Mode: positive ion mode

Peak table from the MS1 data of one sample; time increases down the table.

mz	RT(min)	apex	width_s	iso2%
216.089	0.06	2.9e3	4	-
140.998	0.07	5.6e3	3	-
167.013	0.08	1.3e4	6	-
218.977	0.08	3.0e3	11	-
236.989	0.09	3.3e3	2	-
216.086	0.09	2.9e3	6	-
255.000	0.09	4.2e3	6	-
236.992	0.10	3.3e3	5	-
271.920	0.11	4.6e3	6	-
282.910	0.12	3.2e3	2	-
263.932	0.12	2.9e3	7	-
232.927	0.18	6.6e3	3	-
263.928	0.19	2.8e3	2	-
255.003	0.20	4.5e3	6	-
216.089	0.20	2.9e3	6	-
291.968	0.20	3.9e3	14	-
177.955	0.20	3.4e3	4	-
282.910	0.20	3.1e3	8	-
220.169	0.22	3.5e3	4	-
139.989	0.26	1.7e4	2	-
98.962	0.26	4.9e3	2	-
230.893	0.26	4.6e3	3	-
301.115	0.27	9.7e3	1	-
303.114	0.27	9.3e3	2	-
322.142	0.27	7.9e3	2	-
261.140	0.27	6.4e3	2	-
299.115	0.27	5.7e3	1	-
324.139	0.27	2.9e3	2	-
293.121	0.27	2.9e3	3	-
265.146	0.27	1.5e4	2	-
267.146	0.27	6.0e3	2	-
257.128	0.27	5.0e3	2	-
313.170	0.28	4.1e3	3	-
289.491	0.28	2.9e3	3	-
230.889	0.29	3.7e3	3	-
275.987	0.30	6.6e3	2	-
369.684	0.30	6.3e3	2	-
246.790	0.30	2.6e3	2	-
262.010	0.30	1.4e4	2	-
204.049	0.30	1.2e4	1	-
274.968	0.30	8.6e3	2	-
216.953	0.30	5.3e3	2	-
318.028	0.30	4.1e3	1	-
202.630	0.30	3.1e3	2	-
262.959	0.30	2.6e3	2	-
245.237	0.31	1.4e4	2	-
151.036	0.31	1.4e4	2	-
82.014	0.31	1.3e4	2	-
198.941	0.31	1.3e4	2	-
239.969	0.31	1.2e4	2	-
302.040	0.31	1.1e4	1	-
95.060	0.31	9.9e3	2	-
100.548	0.31	8.3e3	2	-
124.041	0.31	8.3e3	2	-
125.038	0.31	6.9e3	2	-
341.104	0.31	5.7e3	2	-
238.153	0.31	4.8e3	2	-
178.121	0.31	4.4e3	2	-
244.168	0.31	3.9e3	2	-
300.079	0.31	3.8e3	1	-
323.094	0.31	3.7e3	2	-
177.572	0.31	3.6e3	2	-
168.566	0.31	3.4e3	2	-
186.635	0.31	3.1e3	2	-
168.026	0.31	2.9e3	2	-
216.634	0.31	2.9e3	1	-
222.153	0.31	2.9e3	2	-
310.193	0.31	2.9e3	2	-
100.025	0.31	2.8e3	2	-
171.046	0.31	2.6e3	1	-
299.045	0.31	9.7e3	1	-
234.147	0.31	5.2e3	1	-
270.471	0.31	3.5e3	2	-
325.164	0.32	8.3e3	1	-
503.239	0.32	5.0e3	1	-
436.951	0.32	1.3e4	1	-
337.010	0.32	1.2e4	1	-
489.126	0.32	9.6e3	1	-
236.907	0.32	6.9e3	1	-
519.215	0.32	4.3e3	2	-
189.161	0.33	1.4e4	2	-
562.969	0.33	1.4e4	1	-
376.975	0.33	1.2e4	2	-
188.177	0.33	1.2e4	2	-
361.003	0.33	1.1e4	1	-
475.078	0.33	1.0e4	1	-
442.966	0.33	1.0e4	1	-
662.907	0.33	7.9e3	1	-
472.823	0.33	7.5e3	1	-
322.869	0.33	7.5e3	1	-
646.932	0.33	7.0e3	1	-
572.921	0.33	6.5e3	1	-
327.056	0.33	6.0e3	1	-
200.042	0.33	6.0e3	2	-
338.846	0.33	5.6e3	1	-
580.944	0.33	5.3e3	1	-
678.879	0.33	5.2e3	1	-
528.927	0.33	4.9e3	1	-
540.813	0.33	4.9e3	1	-
171.149	0.33	4.7e3	3	-
